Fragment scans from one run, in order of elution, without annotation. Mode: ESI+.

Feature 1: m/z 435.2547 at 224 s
435.2564[6],
336.1872[12],
335.1839[67],
292.1888[8],
289.1779[7],
222.0929[23],
208.0984[17],
207.0955[100],
195.0692[6],
193.0775[7],
179.0976[13],
165.0808[8],
151.0999[46],
129.0763[7],
120.0548[11],
116.0431[12],
110.0435[7],
86.0645[8]

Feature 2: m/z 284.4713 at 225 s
282.0992[16],
242.1029[12],
235.1038[29],
228.1292[20],
211.1014[59],
207.1038[15],
185.0835[21],
184.0555[14],
174.9938[17],
162.0789[13],
156.0558[66],
152.0477[14],
120.0546[13],
115.0606[13],
110.0436[100],
105.0420[15],
84.0491[15],
70.0319[19]

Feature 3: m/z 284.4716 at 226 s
253.1144[13],
242.0993[10],
240.0873[10],
235.1046[30],
228.1295[20],
217.0872[10],
211.1010[58],
207.1088[11],
185.0828[11],
184.0569[11],
183.0963[11],
174.9938[10],
169.0785[11],
166.0404[12],
162.0812[16],
156.0547[59],
110.0441[100],
70.0319[16]

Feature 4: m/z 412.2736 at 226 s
410.1559[13],
280.1226[9],
227.0995[8],
218.1369[17],
184.0569[8],
183.0979[10],
182.0971[80],
155.1023[16],
154.1001[100],
152.0849[8],
136.0510[14],
130.0384[8],
129.0768[17],
120.0543[21],
110.0437[11],
86.0649[13],
84.0493[14],
70.0319[24]

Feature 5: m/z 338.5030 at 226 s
308.1852[38],
300.1915[17],
254.1849[36],
244.1482[53],
221.1472[21],
180.1164[17],
179.1002[24],
155.0633[18],
153.0796[36],
152.1209[43],
147.0903[31],
138.0304[27],
129.0777[55],
120.0550[30],
110.0440[100],
96.0517[19],
84.0501[42],
70.0322[51]

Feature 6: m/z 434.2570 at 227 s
434.2566[41],
336.1861[20],
335.1838[100],
231.1090[12],
222.0932[39],
207.0935[48],
197.1093[11],
182.0967[12],
165.0809[12],
151.0998[15],
136.0505[14],
129.0764[13],
126.0652[13],
120.0547[27],
116.0440[14],
110.0441[23],
86.0651[11],
70.0319[17]

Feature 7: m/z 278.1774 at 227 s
278.1772[26],
233.1163[62],
218.0918[68],
217.0843[15],
205.0829[56],
204.0748[34],
203.0674[37],
193.0813[15],
192.0720[27],
191.0664[100],
179.0649[39],
178.0575[32],
155.0629[38],
129.0445[27],
117.0432[62],
115.0273[18],
105.0416[58],
91.0241[49]

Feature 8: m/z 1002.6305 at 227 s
1002.6294[100],
889.5442[1],
873.5485[1],
871.5295[1],
760.4610[2],
758.4452[1],
687.3972[1],
663.4059[1],
590.3585[1],
588.3325[1],
572.3415[1],
493.2985[2],
489.3012[2],
364.2478[1],
293.1743[2],
229.1391[2],
180.0811[2],
86.0654[1]

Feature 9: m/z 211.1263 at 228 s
211.1276[4],
209.1485[21],
168.0978[5],
167.0961[81],
166.0882[10],
154.0500[9],
152.0713[5],
138.1028[11],
137.0468[5],
125.0445[17],
124.0365[37],
123.0292[100],
114.0641[4],
110.0434[14],
98.0314[8],
95.0303[7],
86.0660[5],
70.0322[11]

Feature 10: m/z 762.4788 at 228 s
760.3835[10],
534.3271[8],
506.3296[8],
440.2909[7],
439.2837[7],
422.2399[7],
421.2403[30],
393.2424[10],
324.1818[9],
278.1774[11],
244.1166[7],
230.1407[11],
229.1389[100],
211.1270[22],
183.1303[53],
120.0552[14],
86.0655[15],
70.0310[10]

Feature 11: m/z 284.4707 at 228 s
282.1061[10],
240.0858[10],
235.1040[27],
231.1096[10],
228.1283[25],
221.0908[15],
217.0901[12],
211.1009[55],
207.1072[15],
185.0831[11],
169.0761[20],
156.0551[72],
152.0490[9],
138.0432[9],
112.0607[10],
110.0434[100],
84.0508[12],
70.0311[16]

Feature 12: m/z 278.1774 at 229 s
278.1772[20],
233.1163[59],
218.0919[65],
217.0836[14],
205.0828[52],
204.0748[34],
203.0675[39],
193.0812[17],
192.0717[30],
191.0662[100],
179.0652[37],
178.0573[35],
155.0627[37],
129.0443[26],
117.0432[61],
115.0276[17],
105.0418[53],
91.0241[53]

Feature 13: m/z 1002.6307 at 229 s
1002.6286[100],
1000.5176[2],
873.5502[2],
871.5400[2],
761.4628[2],
760.4611[6],
689.4254[2],
687.4096[2],
671.4133[2],
590.3536[2],
572.3403[2],
489.3022[3],
390.2350[2],
293.1728[2],
229.1377[4],
183.1289[1],
180.0817[2],
86.0663[2]

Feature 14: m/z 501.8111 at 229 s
500.2372[38],
499.2005[25],
246.0986[32],
245.1696[28],
229.1396[21],
211.1266[20],
195.0688[26],
180.0822[36],
156.0543[20],
137.0361[23],
132.0774[26],
130.0409[20],
129.0776[23],
120.0547[60],
110.0435[38],
86.0654[100],
84.0495[30],
70.0320[34]

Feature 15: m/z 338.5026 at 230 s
336.1777[11],
301.1995[11],
266.1464[12],
244.1505[28],
226.1373[15],
226.1086[13],
217.1152[21],
191.0592[12],
180.0779[11],
179.0997[11],
153.0809[17],
147.0898[24],
136.0532[12],
129.0769[40],
120.0562[15],
111.0285[11],
110.0436[100],
84.0499[25]

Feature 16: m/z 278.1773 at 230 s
278.1774[25],
233.1164[55],
218.0918[67],
217.0841[15],
205.0826[53],
204.0750[35],
203.0675[36],
193.0813[15],
192.0718[29],
191.0662[100],
179.0646[39],
178.0579[32],
155.0631[36],
129.0443[24],
117.0432[60],
115.0270[15],
105.0417[52],
91.0241[45]

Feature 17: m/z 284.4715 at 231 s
268.0851[14],
253.1175[16],
235.1035[29],
228.1300[11],
217.0896[12],
211.1276[10],
211.1017[65],
207.1062[20],
185.0819[16],
183.0947[12],
175.0552[12],
169.0811[16],
162.0765[14],
156.0556[47],
152.0471[12],
138.0430[11],
110.0433[100],
70.0314[15]

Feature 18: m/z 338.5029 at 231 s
336.1129[12],
266.1518[11],
248.1338[13],
244.1491[33],
231.1104[13],
226.1398[12],
226.1077[11],
217.1150[14],
180.0793[13],
156.0518[10],
147.0903[19],
130.0602[16],
129.0762[34],
120.0540[28],
110.0437[100],
84.0498[32],
84.0135[10],
70.0330[9]

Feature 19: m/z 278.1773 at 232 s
278.1768[24],
233.1164[58],
218.0917[67],
205.0825[49],
204.0745[30],
203.0676[35],
193.0815[17],
192.0719[26],
191.0664[100],
179.0646[32],
178.0572[31],
168.0437[15],
155.0631[37],
129.0446[24],
117.0431[63],
115.0270[17],
105.0418[50],
91.0239[54]

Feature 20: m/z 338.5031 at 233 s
248.1370[12],
245.1544[14],
244.1511[54],
231.1066[16],
188.0513[17],
182.0975[36],
180.0797[19],
175.0886[12],
156.0531[18],
147.0908[29],
130.0612[18],
129.0772[43],
120.0549[34],
114.0289[24],
110.0436[100],
86.0642[14],
84.0501[30],
70.0322[43]

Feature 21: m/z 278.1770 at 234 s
278.1774[19],
233.1165[48],
219.0971[17],
218.0912[54],
206.0862[14],
205.0831[51],
204.0752[35],
203.0671[40],
192.0724[28],
191.0659[100],
179.0651[31],
178.0584[29],
168.0442[30],
155.0622[35],
129.0439[19],
117.0436[54],
105.0416[52],
91.0240[47]

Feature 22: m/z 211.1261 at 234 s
211.1259[3],
209.1469[14],
179.0994[2],
167.0959[11],
154.0520[2],
139.0621[8],
138.1035[2],
126.0838[6],
125.0817[100],
124.0370[5],
111.0274[3],
110.0446[4],
109.0492[2],
98.0308[2],
83.0283[3],
82.0209[16],
81.0132[3],
70.0318[3]

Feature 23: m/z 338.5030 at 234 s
336.1133[14],
296.1196[16],
251.0665[15],
244.1503[46],
233.0549[15],
226.1072[22],
217.1178[16],
205.0582[21],
192.0838[15],
182.0973[32],
180.0821[13],
130.0608[25],
129.0772[34],
120.0555[31],
114.0293[26],
110.0433[100],
84.0491[20],
70.0318[23]

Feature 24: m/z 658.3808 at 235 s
656.3544[6],
655.2534[5],
473.2690[7],
283.1519[34],
281.1352[5],
245.1134[13],
230.1397[16],
229.1377[100],
228.1555[8],
217.1154[17],
211.1265[6],
183.1276[12],
158.0947[6],
136.0499[7],
120.0536[12],
110.0436[9],
86.0652[16],
70.0316[15]

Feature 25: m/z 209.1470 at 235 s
209.1468[17],
191.1341[2],
167.0965[13],
149.0832[3],
139.0624[2],
126.0848[6],
125.0816[100],
83.0277[2],
82.0210[16],
81.0128[2],
69.0111[2]

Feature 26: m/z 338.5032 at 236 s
296.1258[24],
266.1446[15],
266.1048[15],
244.1496[57],
231.1052[16],
226.1382[13],
226.1097[15],
201.0490[20],
182.0973[44],
178.0648[14],
147.0892[22],
130.0618[21],
129.0765[50],
120.0545[30],
114.0274[37],
110.0441[100],
84.0494[20],
70.0310[20]

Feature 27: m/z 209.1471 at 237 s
209.1469[16],
191.1345[3],
179.0984[3],
167.0963[15],
154.0510[3],
149.0840[3],
139.0623[4],
126.0846[5],
125.0817[100],
124.0367[3],
111.0278[2],
83.0287[2],
82.0211[15],
81.0127[3],
70.0315[2],
69.0116[3]

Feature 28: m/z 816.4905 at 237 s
685.3932[9],
573.3087[22],
572.3058[65],
502.2704[24],
501.2671[82],
474.2747[8],
473.2716[30],
348.1831[10],
339.2000[10],
338.1976[49],
310.2013[9],
245.1702[9],
235.0918[12],
185.1079[8],
157.1113[9],
137.0537[8],
136.0511[100],
86.0656[14]

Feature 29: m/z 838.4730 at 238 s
838.4722[100],
836.4162[2],
835.4219[2],
727.3947[1],
726.3923[6],
725.3854[18],
679.3852[3],
612.3001[2],
501.2655[2],
380.1517[3],
338.1936[1],
283.0975[1],
229.1384[2],
211.1272[2],
183.1295[1],
136.0506[2],
86.0657[2],
70.0326[1]

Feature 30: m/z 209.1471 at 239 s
209.1471[13],
191.1346[3],
167.0962[13],
154.0515[4],
149.0837[3],
138.1038[4],
126.0839[6],
125.0816[100],
110.0428[3],
98.0296[3],
82.0207[13],
81.0135[2],
70.0304[3],
69.0107[2]

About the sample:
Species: Paenibacillus
Instrument: impact HD
Medium: Nutrient Broth
Material: bacterial culture extract
Treatment: coffee extract
Time: 48 h
Study: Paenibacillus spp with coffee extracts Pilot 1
